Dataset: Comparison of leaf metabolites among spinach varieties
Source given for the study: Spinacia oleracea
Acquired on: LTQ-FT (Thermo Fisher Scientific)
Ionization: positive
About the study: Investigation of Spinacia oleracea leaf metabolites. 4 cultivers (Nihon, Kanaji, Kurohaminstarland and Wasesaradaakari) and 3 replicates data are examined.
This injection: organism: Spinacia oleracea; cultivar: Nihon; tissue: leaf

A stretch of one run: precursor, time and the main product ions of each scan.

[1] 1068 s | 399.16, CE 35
peak(131.21, 31)
peak(148.17, 7)
peak(161.18, 7)
peak(163.18, 100)
peak(189.11, 3)
peak(201.15, 14)
peak(203.48, 3)
peak(219.14, 10)
peak(237.13, 93)
peak(284.04, 5)
peak(310.35, 3)
peak(371.14, 4)
peak(381.36, 5)
peak(389.94, 5)

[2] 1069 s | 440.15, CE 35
peak(422.11, 100)
peak(423.06, 10)

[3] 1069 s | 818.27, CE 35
peak(379.05, 18)
peak(573.03, 17)
peak(665.85, 16)
peak(679.92, 95)
peak(687.78, 15)
peak(722.34, 12)
peak(727.64, 13)
peak(730.12, 15)
peak(736.29, 67)
peak(744.34, 24)
peak(777.84, 100)
peak(786.48, 95)
peak(801.14, 33)
peak(808.54, 17)

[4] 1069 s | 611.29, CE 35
peak(195.14, 12)
peak(196.10, 11)
peak(366.23, 10)
peak(397.25, 50)
peak(398.26, 80)
peak(399.31, 99)
peak(437.08, 10)
peak(438.17, 15)
peak(448.26, 27)
peak(449.24, 82)
peak(450.28, 100)
peak(578.40, 11)
peak(579.33, 46)
peak(593.28, 12)

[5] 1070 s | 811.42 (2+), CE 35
peak(666.20, 12)
peak(680.37, 59)
peak(722.74, 15)
peak(728.03, 6)
peak(736.76, 100)
peak(737.44, 29)
peak(788.31, 16)
peak(793.65, 13)
peak(1066.45, 6)
peak(1164.57, 8)
peak(1165.51, 19)
peak(1166.54, 7)
peak(1221.77, 5)
peak(1222.55, 6)

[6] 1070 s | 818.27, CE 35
peak(379.10, 25)
peak(572.61, 10)
peak(590.76, 9)
peak(665.79, 20)
peak(679.88, 36)
peak(687.86, 7)
peak(736.29, 65)
peak(736.93, 8)
peak(744.50, 11)
peak(768.81, 8)
peak(777.83, 29)
peak(786.40, 100)
peak(799.96, 9)
peak(801.09, 16)

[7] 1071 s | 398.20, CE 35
peak(163.13, 11)
peak(219.14, 24)
peak(231.18, 13)
peak(249.09, 20)
peak(258.89, 26)
peak(277.08, 16)
peak(294.89, 100)
peak(313.21, 12)
peak(331.51, 10)
peak(339.91, 12)
peak(360.33, 13)
peak(376.60, 20)
peak(380.08, 27)
peak(389.36, 29)

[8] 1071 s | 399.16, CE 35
peak(131.21, 45)
peak(163.14, 94)
peak(201.14, 20)
peak(219.31, 27)
peak(237.18, 100)
peak(296.08, 10)
peak(309.05, 15)
peak(310.19, 17)
peak(324.31, 12)
peak(353.17, 10)
peak(363.17, 15)
peak(367.24, 12)
peak(381.24, 15)
peak(389.90, 9)

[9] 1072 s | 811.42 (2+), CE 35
peak(666.38, 16)
peak(680.21, 50)
peak(680.93, 13)
peak(722.89, 16)
peak(736.74, 100)
peak(737.47, 30)
peak(788.45, 22)
peak(793.58, 10)
peak(1065.57, 4)
peak(1066.45, 8)
peak(1164.55, 10)
peak(1165.55, 23)
peak(1166.51, 6)
peak(1222.55, 8)

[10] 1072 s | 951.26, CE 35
peak(274.16, 16)
peak(311.73, 24)
peak(338.02, 15)
peak(389.06, 32)
peak(450.93, 29)
peak(689.46, 15)
peak(865.77, 65)
peak(901.11, 100)
peak(901.88, 31)
peak(913.20, 66)
peak(914.68, 33)
peak(915.29, 41)
peak(919.62, 94)
peak(925.24, 16)

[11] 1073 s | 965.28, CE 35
peak(389.00, 30)
peak(507.21, 19)
peak(508.98, 19)
peak(559.89, 60)
peak(593.82, 25)
peak(833.20, 20)
peak(888.99, 13)
peak(938.14, 100)
peak(944.27, 95)

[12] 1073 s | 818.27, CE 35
peak(379.00, 18)
peak(571.18, 13)
peak(665.77, 29)
peak(679.93, 88)
peak(687.96, 18)
peak(722.23, 13)
peak(736.31, 91)
peak(736.95, 24)
peak(744.27, 18)
peak(777.70, 41)
peak(778.52, 18)
peak(786.55, 100)
peak(795.69, 18)
peak(800.79, 26)

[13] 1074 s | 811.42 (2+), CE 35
peak(666.54, 12)
peak(680.23, 52)
peak(681.01, 15)
peak(723.00, 17)
peak(736.77, 100)
peak(737.48, 33)
peak(788.50, 22)
peak(793.62, 13)
peak(1065.52, 7)
peak(1066.58, 9)
peak(1164.51, 7)
peak(1165.53, 17)
peak(1166.62, 8)
peak(1222.58, 9)

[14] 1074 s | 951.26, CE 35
peak(619.10, 23)
peak(624.24, 14)
peak(687.78, 23)
peak(812.28, 17)
peak(840.59, 46)
peak(888.29, 39)
peak(891.40, 100)
peak(892.59, 28)
peak(895.37, 14)

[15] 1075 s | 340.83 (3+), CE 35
peak(315.86, 2)
peak(325.62, 22)
peak(331.64, 6)
peak(396.82, 3)
peak(402.82, 3)
peak(438.39, 8)
peak(447.25, 3)
peak(452.42, 11)
peak(461.39, 100)
peak(475.19, 6)
peak(475.83, 3)

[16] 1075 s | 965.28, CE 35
peak(332.21, 12)
peak(556.44, 10)
peak(594.99, 9)
peak(703.42, 8)
peak(876.48, 24)
peak(877.26, 30)
peak(913.41, 15)
peak(919.66, 100)
peak(922.72, 47)
peak(932.45, 89)
peak(933.69, 52)
peak(947.50, 21)

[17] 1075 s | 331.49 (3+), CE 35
peak(306.34, 8)
peak(307.14, 3)
peak(316.13, 45)
peak(322.33, 19)
peak(396.67, 12)
peak(397.36, 2)
peak(402.94, 3)
peak(424.43, 7)
peak(438.03, 8)
peak(438.75, 4)
peak(447.35, 26)
peak(452.55, 2)
peak(461.37, 100)
peak(475.41, 26)

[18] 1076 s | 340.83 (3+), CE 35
peak(302.02, 3)
peak(315.68, 2)
peak(325.62, 22)
peak(331.64, 7)
peak(396.89, 4)
peak(402.83, 4)
peak(438.12, 7)
peak(438.84, 3)
peak(447.44, 3)
peak(452.19, 7)
peak(461.42, 100)
peak(475.17, 5)
peak(475.86, 2)

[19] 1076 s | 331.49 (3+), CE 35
peak(306.32, 5)
peak(307.08, 3)
peak(315.66, 14)
peak(316.33, 28)
peak(322.31, 22)
peak(396.85, 11)
peak(402.78, 3)
peak(424.36, 10)
peak(438.10, 5)
peak(438.72, 3)
peak(447.41, 22)
peak(452.40, 3)
peak(461.38, 100)
peak(475.33, 18)

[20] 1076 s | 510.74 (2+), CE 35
peak(424.48, 8)
peak(429.85, 5)
peak(438.33, 100)
peak(452.32, 90)
peak(461.15, 32)
peak(461.76, 15)
peak(487.71, 14)
peak(488.34, 7)
peak(496.69, 5)
peak(501.87, 7)

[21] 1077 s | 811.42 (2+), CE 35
peak(666.40, 18)
peak(680.20, 58)
peak(681.01, 18)
peak(722.79, 10)
peak(723.45, 8)
peak(728.20, 8)
peak(736.73, 100)
peak(737.48, 35)
peak(788.44, 20)
peak(1066.34, 10)
peak(1164.44, 7)
peak(1165.51, 18)
peak(1166.52, 7)
peak(1222.50, 9)

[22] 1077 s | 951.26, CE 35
peak(441.36, 28)
peak(511.13, 22)
peak(698.27, 22)
peak(712.25, 15)
peak(756.92, 10)
peak(795.23, 15)
peak(840.45, 100)
peak(864.34, 45)
peak(887.34, 99)
peak(901.84, 82)
peak(933.55, 32)

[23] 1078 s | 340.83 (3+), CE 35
peak(301.81, 4)
peak(315.89, 4)
peak(325.53, 24)
peak(326.45, 2)
peak(331.79, 13)
peak(396.75, 6)
peak(402.82, 4)
peak(438.36, 9)
peak(447.27, 5)
peak(452.27, 11)
peak(461.17, 100)
peak(461.83, 46)
peak(475.26, 6)
peak(475.96, 6)

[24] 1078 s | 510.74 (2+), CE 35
peak(424.38, 11)
peak(429.80, 7)
peak(438.33, 100)
peak(447.38, 2)
peak(452.13, 70)
peak(452.74, 22)
peak(461.22, 39)
peak(461.83, 12)
peak(487.72, 18)
peak(488.37, 5)
peak(496.66, 3)
peak(501.84, 6)

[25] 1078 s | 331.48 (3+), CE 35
peak(306.36, 12)
peak(315.61, 16)
peak(316.31, 32)
peak(322.34, 20)
peak(396.67, 7)
peak(397.31, 3)
peak(424.36, 10)
peak(437.54, 3)
peak(438.20, 4)
peak(438.85, 5)
peak(447.42, 25)
peak(452.54, 4)
peak(461.31, 100)
peak(475.35, 18)

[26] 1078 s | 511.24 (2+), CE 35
peak(424.39, 7)
peak(429.69, 3)
peak(430.40, 3)
peak(438.41, 97)
peak(439.25, 8)
peak(447.41, 4)
peak(452.38, 100)
peak(453.34, 5)
peak(461.39, 46)
peak(462.30, 4)
peak(487.94, 18)
peak(496.85, 4)
peak(501.85, 16)

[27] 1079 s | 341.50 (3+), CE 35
peak(315.55, 2)
peak(325.70, 27)
peak(326.55, 2)
peak(331.65, 4)
peak(332.44, 3)
peak(396.80, 4)
peak(412.08, 3)
peak(438.35, 8)
peak(447.29, 3)
peak(452.17, 8)
peak(452.80, 5)
peak(461.39, 100)
peak(462.25, 14)
peak(475.42, 10)

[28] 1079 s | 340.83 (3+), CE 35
peak(325.14, 4)
peak(325.76, 31)
peak(331.71, 11)
peak(396.70, 3)
peak(402.94, 7)
peak(430.29, 4)
peak(437.56, 4)
peak(438.49, 10)
peak(447.26, 7)
peak(452.14, 9)
peak(452.77, 6)
peak(461.15, 100)
peak(461.79, 49)
peak(475.28, 17)

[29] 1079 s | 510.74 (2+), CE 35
peak(424.35, 9)
peak(429.91, 7)
peak(438.34, 100)
peak(447.23, 2)
peak(452.33, 86)
peak(461.37, 48)
peak(487.91, 22)
peak(496.96, 5)
peak(501.67, 7)

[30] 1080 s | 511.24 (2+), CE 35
peak(424.20, 5)
peak(424.88, 4)
peak(429.94, 5)
peak(438.36, 100)
peak(439.26, 9)
peak(452.38, 91)
peak(453.27, 9)
peak(461.42, 48)
peak(462.38, 3)
peak(487.86, 19)
peak(488.86, 2)
peak(496.97, 5)
peak(501.70, 10)
peak(502.37, 3)

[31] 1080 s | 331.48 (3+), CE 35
peak(306.42, 11)
peak(315.65, 12)
peak(316.32, 32)
peak(322.36, 18)
peak(396.88, 10)
peak(402.89, 3)
peak(424.38, 11)
peak(437.37, 3)
peak(438.38, 11)
peak(447.36, 26)
peak(452.45, 4)
peak(461.41, 100)
peak(475.43, 21)

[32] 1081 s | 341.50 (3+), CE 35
peak(302.02, 2)
peak(315.88, 2)
peak(325.68, 24)
peak(331.66, 5)
peak(396.95, 3)
peak(402.66, 2)
peak(438.16, 5)
peak(438.96, 5)
peak(447.35, 4)
peak(452.20, 9)
peak(453.00, 3)
peak(461.39, 100)
peak(462.42, 14)
peak(475.39, 9)

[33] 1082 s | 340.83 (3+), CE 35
peak(307.98, 2)
peak(315.86, 4)
peak(325.65, 19)
peak(331.65, 6)
peak(402.79, 3)
peak(438.14, 6)
peak(438.82, 3)
peak(447.18, 3)
peak(452.40, 7)
peak(461.37, 100)
peak(475.21, 6)

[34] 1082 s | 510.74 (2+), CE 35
peak(424.18, 6)
peak(424.80, 3)
peak(429.97, 5)
peak(438.34, 100)
peak(447.51, 4)
peak(452.33, 89)
peak(461.39, 45)
peak(487.90, 21)
peak(496.99, 5)
peak(501.83, 10)

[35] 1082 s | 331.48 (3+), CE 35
peak(298.75, 2)
peak(306.12, 5)
peak(306.91, 6)
peak(316.10, 39)
peak(322.27, 17)
peak(396.89, 10)
peak(424.44, 12)
peak(437.32, 3)
peak(438.21, 6)
peak(438.84, 5)
peak(447.42, 30)
peak(461.32, 100)
peak(475.36, 21)

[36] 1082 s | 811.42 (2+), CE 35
peak(666.51, 11)
peak(679.77, 9)
peak(680.49, 42)
peak(722.79, 11)
peak(727.78, 5)
peak(736.88, 100)
peak(737.86, 4)
peak(788.42, 15)
peak(793.63, 9)
peak(1066.41, 4)
peak(1164.50, 6)
peak(1165.42, 11)
peak(1166.48, 5)
peak(1222.55, 7)

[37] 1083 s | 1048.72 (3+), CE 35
peak(973.00, 13)
peak(985.17, 15)
peak(986.19, 14)
peak(988.48, 19)
peak(994.24, 14)
peak(1008.84, 13)
peak(1014.88, 13)
peak(1017.88, 28)
peak(1021.41, 31)
peak(1023.78, 32)
peak(1027.39, 100)
peak(1033.48, 14)
peak(1378.28, 16)
peak(1490.96, 16)

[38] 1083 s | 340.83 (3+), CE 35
peak(301.96, 3)
peak(325.60, 20)
peak(331.61, 8)
peak(396.85, 3)
peak(402.91, 4)
peak(438.20, 6)
peak(447.28, 2)
peak(452.35, 9)
peak(461.38, 100)
peak(475.34, 8)

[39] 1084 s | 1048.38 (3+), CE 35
peak(969.82, 19)
peak(975.72, 14)
peak(991.85, 30)
peak(994.53, 25)
peak(1011.86, 19)
peak(1014.64, 28)
peak(1017.94, 33)
peak(1019.77, 17)
peak(1021.63, 42)
peak(1023.86, 35)
peak(1027.50, 100)
peak(1033.70, 26)
peak(1436.49, 18)
peak(1490.96, 13)

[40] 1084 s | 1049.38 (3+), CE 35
peak(994.70, 40)
peak(997.33, 13)
peak(1001.39, 13)
peak(1005.21, 14)
peak(1009.13, 16)
peak(1011.88, 12)
peak(1014.91, 28)
peak(1015.71, 13)
peak(1018.27, 42)
peak(1022.07, 42)
peak(1024.14, 76)
peak(1027.90, 100)
peak(1034.02, 36)
peak(1436.25, 14)

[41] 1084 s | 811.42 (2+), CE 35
peak(666.23, 13)
peak(679.91, 14)
peak(680.51, 44)
peak(722.72, 14)
peak(723.47, 4)
peak(736.36, 14)
peak(736.97, 100)
peak(788.48, 20)
peak(794.02, 8)
peak(1066.38, 9)
peak(1164.54, 8)
peak(1165.51, 16)
peak(1166.58, 4)
peak(1222.55, 8)

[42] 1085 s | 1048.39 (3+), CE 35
peak(979.39, 15)
peak(988.69, 13)
peak(994.27, 19)
peak(995.19, 15)
peak(1001.10, 17)
peak(1004.88, 18)
peak(1012.01, 18)
peak(1017.98, 54)
peak(1021.74, 33)
peak(1023.77, 38)
peak(1027.64, 100)
peak(1033.56, 33)
peak(1378.76, 23)
peak(1436.08, 17)

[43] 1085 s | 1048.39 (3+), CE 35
peak(951.69, 19)
peak(994.18, 32)
peak(1014.23, 26)
peak(1015.61, 23)
peak(1017.73, 75)
peak(1021.32, 54)
peak(1023.55, 54)
peak(1024.78, 20)
peak(1027.27, 100)
peak(1027.93, 31)
peak(1033.50, 31)
peak(1378.01, 34)
peak(1453.42, 18)
peak(1491.02, 19)

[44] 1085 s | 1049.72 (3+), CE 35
peak(952.33, 14)
peak(995.04, 38)
peak(1001.22, 20)
peak(1009.26, 28)
peak(1011.93, 16)
peak(1015.20, 31)
peak(1018.54, 69)
peak(1022.11, 49)
peak(1024.30, 56)
peak(1027.47, 20)
peak(1028.26, 100)
peak(1030.08, 14)
peak(1034.11, 36)
peak(1437.10, 22)

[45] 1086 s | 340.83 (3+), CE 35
peak(325.65, 20)
peak(331.66, 7)
peak(396.87, 4)
peak(402.71, 2)
peak(438.37, 9)
peak(447.24, 2)
peak(452.17, 7)
peak(461.36, 100)
peak(475.37, 9)

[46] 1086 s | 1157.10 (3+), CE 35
peak(746.49, 23)
peak(950.13, 30)
peak(1105.41, 28)
peak(1129.01, 100)

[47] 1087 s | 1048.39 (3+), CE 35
peak(992.30, 38)
peak(994.58, 44)
peak(1001.08, 28)
peak(1002.59, 26)
peak(1011.66, 28)
peak(1014.53, 42)
peak(1017.86, 45)
peak(1018.49, 47)
peak(1021.66, 83)
peak(1024.28, 54)
peak(1027.53, 100)
peak(1028.14, 56)
peak(1033.49, 43)
peak(1436.35, 25)

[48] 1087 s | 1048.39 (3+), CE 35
peak(988.37, 15)
peak(994.51, 16)
peak(1000.51, 16)
peak(1014.22, 14)
peak(1017.41, 15)
peak(1021.24, 36)
peak(1023.58, 25)
peak(1027.19, 100)
peak(1033.47, 14)
peak(1406.15, 14)
peak(1435.35, 17)
peak(1436.02, 18)
peak(1459.73, 20)
peak(1491.01, 21)

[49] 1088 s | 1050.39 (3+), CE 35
peak(993.07, 20)
peak(995.53, 41)
peak(1009.71, 21)
peak(1015.55, 35)
peak(1018.55, 21)
peak(1019.19, 53)
peak(1022.50, 31)
peak(1023.18, 21)
peak(1024.73, 46)
peak(1028.36, 100)
peak(1029.14, 33)
peak(1034.66, 62)
peak(1437.28, 19)
peak(1492.62, 31)

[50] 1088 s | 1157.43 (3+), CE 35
peak(763.34, 24)
peak(943.80, 63)
peak(947.29, 49)
peak(1098.81, 53)
peak(1129.63, 100)
peak(1143.54, 49)

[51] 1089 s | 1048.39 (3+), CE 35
peak(988.54, 24)
peak(994.57, 30)
peak(1008.62, 23)
peak(1012.17, 35)
peak(1014.50, 62)
peak(1017.74, 85)
peak(1018.51, 45)
peak(1021.46, 44)
peak(1023.90, 65)
peak(1027.44, 100)
peak(1033.60, 24)
peak(1436.02, 25)
peak(1491.03, 24)
peak(1500.97, 19)

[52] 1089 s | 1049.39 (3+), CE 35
peak(971.76, 18)
peak(994.68, 22)
peak(1003.24, 17)
peak(1009.74, 18)
peak(1012.58, 18)
peak(1014.82, 25)
peak(1018.32, 45)
peak(1022.09, 41)
peak(1024.17, 55)
peak(1027.75, 100)
peak(1028.48, 32)
peak(1034.06, 46)
peak(1378.88, 24)
peak(1491.73, 21)

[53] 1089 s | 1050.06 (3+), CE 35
peak(958.79, 26)
peak(995.35, 39)
peak(1001.63, 30)
peak(1009.60, 25)
peak(1016.01, 27)
peak(1018.67, 52)
peak(1022.40, 52)
peak(1024.54, 32)
peak(1027.40, 27)
peak(1028.13, 100)
peak(1028.79, 38)
peak(1034.10, 43)
peak(1034.79, 33)
peak(1492.33, 49)

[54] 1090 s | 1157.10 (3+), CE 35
peak(780.02, 78)
peak(791.06, 100)

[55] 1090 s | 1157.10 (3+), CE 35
peak(847.45, 39)
peak(1083.47, 100)
peak(1138.48, 63)
peak(1140.49, 96)

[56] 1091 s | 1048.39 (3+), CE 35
peak(973.59, 18)
peak(988.74, 21)
peak(994.76, 58)
peak(1001.04, 25)
peak(1017.94, 77)
peak(1021.07, 21)
peak(1021.71, 48)
peak(1024.42, 31)
peak(1027.44, 100)
peak(1028.16, 34)
peak(1033.58, 40)
peak(1034.38, 19)
peak(1436.32, 20)
peak(1491.10, 22)

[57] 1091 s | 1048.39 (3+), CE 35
peak(945.05, 8)
peak(994.36, 31)
peak(1007.95, 9)
peak(1011.91, 12)
peak(1014.21, 23)
peak(1017.96, 37)
peak(1021.27, 21)
peak(1023.49, 37)
peak(1024.61, 9)
peak(1027.26, 100)
peak(1033.47, 31)
peak(1317.08, 10)
peak(1459.36, 11)
peak(1491.05, 17)

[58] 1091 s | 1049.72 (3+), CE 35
peak(989.29, 11)
peak(995.16, 20)
peak(1003.06, 12)
peak(1012.90, 21)
peak(1014.95, 19)
peak(1018.64, 38)
peak(1019.94, 14)
peak(1022.04, 28)
peak(1024.17, 30)
peak(1024.87, 22)
peak(1027.56, 14)
peak(1028.21, 100)
peak(1034.62, 23)
peak(1460.83, 12)

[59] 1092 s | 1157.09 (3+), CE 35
peak(643.35, 14)
peak(694.71, 5)
peak(1132.54, 100)

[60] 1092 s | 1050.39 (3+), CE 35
peak(974.12, 33)
peak(995.69, 52)
peak(1003.70, 39)
peak(1009.78, 37)
peak(1013.15, 57)
peak(1015.61, 56)
peak(1016.54, 40)
peak(1018.84, 78)
peak(1019.53, 43)
peak(1022.92, 52)
peak(1024.83, 72)
peak(1028.23, 83)
peak(1028.89, 100)
peak(1034.77, 84)

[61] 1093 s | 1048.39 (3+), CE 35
peak(994.49, 20)
peak(1000.81, 19)
peak(1002.85, 33)
peak(1012.24, 26)
peak(1014.41, 24)
peak(1015.73, 18)
peak(1017.37, 22)
peak(1018.03, 53)
peak(1021.34, 36)
peak(1022.03, 17)
peak(1023.80, 48)
peak(1027.56, 100)
peak(1033.54, 47)
peak(1436.13, 23)

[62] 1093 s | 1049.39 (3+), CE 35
peak(995.03, 49)
peak(1001.03, 18)
peak(1003.36, 17)
peak(1015.06, 32)
peak(1016.33, 19)
peak(1018.49, 36)
peak(1022.07, 52)
peak(1024.10, 32)
peak(1027.97, 100)
peak(1031.32, 20)
peak(1034.08, 47)
peak(1338.12, 17)
peak(1378.88, 20)
peak(1436.46, 18)

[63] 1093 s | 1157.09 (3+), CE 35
peak(669.22, 24)
peak(671.32, 96)
peak(761.31, 20)
peak(800.82, 43)
peak(824.15, 51)
peak(976.94, 25)
peak(992.15, 79)
peak(1089.46, 55)
peak(1424.13, 60)
peak(1492.52, 80)
peak(1675.91, 100)

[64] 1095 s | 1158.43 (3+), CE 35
peak(520.00, 94)
peak(639.77, 58)
peak(842.83, 66)
peak(1114.43, 100)
peak(1664.70, 58)

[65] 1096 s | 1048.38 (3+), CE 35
peak(988.36, 14)
peak(994.36, 16)
peak(1002.73, 17)
peak(1012.05, 16)
peak(1014.62, 34)
peak(1015.97, 19)
peak(1018.25, 30)
peak(1019.87, 11)
peak(1021.85, 39)
peak(1023.66, 26)
peak(1024.27, 25)
peak(1027.62, 100)
peak(1033.74, 24)
peak(1436.67, 11)

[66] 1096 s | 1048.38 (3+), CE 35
peak(984.97, 12)
peak(994.11, 18)
peak(1005.04, 12)
peak(1011.97, 17)
peak(1014.26, 23)
peak(1015.09, 12)
peak(1017.67, 34)
peak(1021.13, 35)
peak(1023.53, 40)
peak(1027.30, 100)
peak(1030.83, 14)
peak(1033.29, 20)
peak(1435.84, 15)
peak(1490.80, 15)

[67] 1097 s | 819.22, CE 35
peak(333.07, 10)
peak(495.16, 17)
peak(665.88, 18)
peak(680.02, 58)
peak(688.00, 13)
peak(722.61, 10)
peak(736.41, 67)
peak(737.27, 15)
peak(744.44, 16)
peak(778.09, 52)
peak(786.54, 100)
peak(787.43, 14)
peak(800.87, 19)
peak(801.71, 19)

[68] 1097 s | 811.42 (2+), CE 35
peak(666.18, 16)
peak(680.22, 30)
peak(680.89, 12)
peak(722.94, 10)
peak(727.64, 4)
peak(736.91, 100)
peak(737.88, 4)
peak(788.46, 19)
peak(793.49, 9)
peak(1066.44, 6)
peak(1164.49, 7)
peak(1165.44, 16)
peak(1166.47, 4)
peak(1222.58, 5)

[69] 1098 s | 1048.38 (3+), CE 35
peak(966.28, 11)
peak(973.21, 10)
peak(992.28, 14)
peak(994.67, 26)
peak(1009.24, 14)
peak(1012.30, 16)
peak(1014.51, 22)
peak(1018.06, 29)
peak(1021.63, 42)
peak(1023.99, 54)
peak(1027.65, 100)
peak(1033.79, 31)
peak(1378.45, 10)
peak(1436.22, 19)

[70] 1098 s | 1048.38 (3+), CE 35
peak(957.61, 23)
peak(992.08, 17)
peak(994.29, 39)
peak(1014.13, 27)
peak(1015.33, 29)
peak(1017.39, 24)
peak(1021.41, 45)
peak(1023.62, 29)
peak(1027.29, 100)
peak(1030.90, 17)
peak(1033.51, 22)
peak(1378.04, 18)
peak(1435.84, 30)
peak(1490.90, 29)

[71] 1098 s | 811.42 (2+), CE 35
peak(666.30, 17)
peak(680.21, 49)
peak(680.97, 11)
peak(722.85, 12)
peak(736.80, 100)
peak(737.55, 20)
peak(788.51, 25)
peak(793.71, 16)
peak(1065.43, 6)
peak(1066.41, 9)
peak(1164.43, 9)
peak(1165.48, 19)
peak(1166.53, 6)
peak(1222.47, 8)

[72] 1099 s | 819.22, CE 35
peak(680.09, 68)
peak(680.95, 14)
peak(722.72, 28)
peak(736.47, 100)
peak(737.46, 16)
peak(745.08, 29)
peak(746.73, 18)
peak(775.25, 15)
peak(778.10, 75)
peak(778.85, 15)
peak(784.42, 25)
peak(786.36, 91)
peak(787.11, 64)
peak(801.58, 28)

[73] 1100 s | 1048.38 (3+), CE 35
peak(994.50, 27)
peak(1012.19, 16)
peak(1014.53, 18)
peak(1015.87, 13)
peak(1018.08, 40)
peak(1021.49, 46)
peak(1022.18, 17)
peak(1023.78, 28)
peak(1027.74, 100)
peak(1029.75, 16)
peak(1033.67, 37)
peak(1378.69, 22)
peak(1436.23, 19)
peak(1491.25, 31)

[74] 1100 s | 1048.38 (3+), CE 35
peak(953.67, 21)
peak(957.43, 16)
peak(975.25, 27)
peak(991.73, 19)
peak(1014.33, 40)
peak(1015.56, 39)
peak(1017.85, 47)
peak(1021.19, 47)
peak(1023.62, 50)
peak(1027.30, 100)
peak(1033.50, 51)
peak(1435.76, 24)
peak(1476.30, 15)
peak(1490.69, 20)

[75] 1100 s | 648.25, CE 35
peak(190.66, 20)
peak(208.99, 32)
peak(226.93, 32)
peak(316.26, 20)
peak(370.76, 29)
peak(440.47, 27)
peak(450.69, 41)
peak(552.58, 63)
peak(567.86, 100)
peak(598.72, 40)
peak(608.92, 20)
peak(625.09, 45)
peak(630.06, 62)
peak(631.24, 58)

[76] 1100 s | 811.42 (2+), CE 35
peak(666.18, 12)
peak(679.85, 16)
peak(680.49, 54)
peak(722.89, 17)
peak(728.00, 7)
peak(736.74, 100)
peak(737.46, 30)
peak(788.57, 18)
peak(793.20, 7)
peak(1066.47, 7)
peak(1164.48, 10)
peak(1165.48, 18)
peak(1166.59, 6)
peak(1222.55, 9)

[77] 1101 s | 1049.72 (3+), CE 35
peak(995.04, 45)
peak(1009.31, 28)
peak(1012.54, 34)
peak(1014.83, 36)
peak(1015.80, 32)
peak(1018.38, 62)
peak(1022.05, 76)
peak(1024.16, 63)
peak(1024.95, 35)
peak(1027.95, 100)
peak(1028.65, 28)
peak(1033.74, 31)
peak(1034.45, 51)
peak(1436.74, 21)

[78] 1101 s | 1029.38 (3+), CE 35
peak(950.62, 10)
peak(952.40, 18)
peak(969.35, 13)
peak(973.67, 13)
peak(975.72, 45)
peak(996.62, 18)
peak(999.21, 16)
peak(1002.78, 39)
peak(1008.64, 100)
peak(1014.78, 32)
peak(1350.43, 11)
peak(1431.59, 13)
peak(1460.26, 12)
peak(1462.71, 20)

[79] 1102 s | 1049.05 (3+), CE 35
peak(988.72, 15)
peak(992.11, 15)
peak(994.51, 27)
peak(1012.15, 15)
peak(1014.72, 38)
peak(1017.84, 47)
peak(1021.44, 17)
peak(1022.14, 25)
peak(1023.79, 42)
peak(1024.47, 17)
peak(1027.68, 100)
peak(1033.57, 28)
peak(1436.29, 16)
peak(1491.28, 25)

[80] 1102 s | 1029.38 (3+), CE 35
peak(973.11, 20)
peak(975.13, 25)
peak(996.49, 32)
peak(999.10, 21)
peak(1000.49, 17)
peak(1002.47, 45)
peak(1008.23, 100)
peak(1014.10, 28)
peak(1349.45, 24)
peak(1407.29, 17)
peak(1431.32, 23)
peak(1459.64, 16)
peak(1461.94, 18)
peak(1462.56, 16)

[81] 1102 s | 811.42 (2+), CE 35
peak(666.18, 18)
peak(680.23, 52)
peak(680.97, 15)
peak(722.75, 13)
peak(736.74, 100)
peak(737.35, 43)
peak(788.31, 18)
peak(789.03, 9)
peak(793.67, 15)
peak(1066.47, 6)
peak(1164.65, 11)
peak(1165.57, 15)
peak(1166.58, 7)
peak(1222.51, 8)

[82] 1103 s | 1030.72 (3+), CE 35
peak(955.03, 16)
peak(970.11, 18)
peak(973.44, 15)
peak(974.33, 14)
peak(975.98, 33)
peak(996.91, 19)
peak(999.81, 19)
peak(1003.21, 46)
peak(1008.62, 35)
peak(1009.36, 100)
peak(1015.38, 49)
peak(1350.93, 14)
peak(1408.98, 18)
peak(1463.77, 27)

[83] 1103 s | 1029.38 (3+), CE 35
peak(952.15, 15)
peak(954.34, 10)
peak(972.94, 14)
peak(975.14, 14)
peak(975.78, 31)
peak(996.66, 25)
peak(999.30, 15)
peak(1002.65, 57)
peak(1008.68, 100)
peak(1014.84, 36)
peak(1350.57, 10)
peak(1407.65, 16)
peak(1462.26, 17)
peak(1463.14, 13)

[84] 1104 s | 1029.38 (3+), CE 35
peak(968.98, 11)
peak(972.78, 14)
peak(975.30, 34)
peak(981.67, 9)
peak(998.84, 15)
peak(1002.27, 35)
peak(1008.17, 100)
peak(1009.23, 10)
peak(1014.16, 11)
peak(1349.30, 11)
peak(1349.96, 15)
peak(1407.26, 9)
peak(1431.04, 9)
peak(1459.81, 9)

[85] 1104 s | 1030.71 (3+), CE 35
peak(952.74, 19)
peak(955.13, 17)
peak(970.22, 20)
peak(976.10, 25)
peak(982.41, 16)
peak(997.91, 14)
peak(999.37, 19)
peak(1003.21, 44)
peak(1009.03, 100)
peak(1015.01, 27)
peak(1015.72, 19)
peak(1409.14, 13)
peak(1460.86, 14)
peak(1463.20, 23)

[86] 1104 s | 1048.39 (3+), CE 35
peak(973.05, 17)
peak(994.61, 27)
peak(1002.60, 18)
peak(1008.82, 21)
peak(1012.16, 21)
peak(1014.64, 28)
peak(1018.29, 76)
peak(1021.87, 38)
peak(1023.84, 48)
peak(1027.46, 100)
peak(1028.19, 20)
peak(1033.63, 47)
peak(1436.26, 23)
peak(1460.22, 17)

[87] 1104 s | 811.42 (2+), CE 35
peak(666.45, 18)
peak(679.79, 11)
peak(680.59, 51)
peak(722.76, 12)
peak(723.44, 8)
peak(736.31, 13)
peak(736.98, 100)
peak(788.43, 21)
peak(793.58, 9)
peak(1066.44, 6)
peak(1164.48, 11)
peak(1165.50, 18)
peak(1166.58, 6)
peak(1222.60, 8)

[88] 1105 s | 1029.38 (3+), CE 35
peak(951.98, 24)
peak(973.51, 21)
peak(975.26, 25)
peak(975.91, 37)
peak(995.93, 20)
peak(996.87, 40)
peak(1001.38, 18)
peak(1002.72, 65)
peak(1008.67, 100)
peak(1012.10, 26)
peak(1014.50, 38)
peak(1015.32, 44)
peak(1408.27, 19)
peak(1462.80, 50)

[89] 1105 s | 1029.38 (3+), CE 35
peak(951.87, 10)
peak(965.89, 11)
peak(969.47, 16)
peak(972.27, 11)
peak(975.27, 21)
peak(998.79, 16)
peak(1002.20, 23)
peak(1008.20, 100)
peak(1014.01, 19)
peak(1014.62, 12)
peak(1350.08, 10)
peak(1407.60, 15)
peak(1459.87, 12)
peak(1461.92, 19)

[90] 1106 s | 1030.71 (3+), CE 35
peak(947.31, 14)
peak(960.87, 14)
peak(973.88, 14)
peak(976.09, 34)
peak(999.57, 15)
peak(1000.28, 14)
peak(1003.02, 33)
peak(1003.89, 15)
peak(1006.59, 13)
peak(1009.09, 100)
peak(1015.18, 30)
peak(1351.10, 18)
peak(1432.34, 17)
peak(1462.83, 13)

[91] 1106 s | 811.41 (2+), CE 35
peak(666.22, 13)
peak(680.24, 55)
peak(680.94, 14)
peak(722.74, 13)
peak(723.37, 6)
peak(736.78, 100)
peak(737.43, 31)
peak(788.53, 24)
peak(793.61, 12)
peak(995.50, 6)
peak(1066.44, 6)
peak(1164.57, 11)
peak(1165.57, 19)
peak(1222.52, 8)
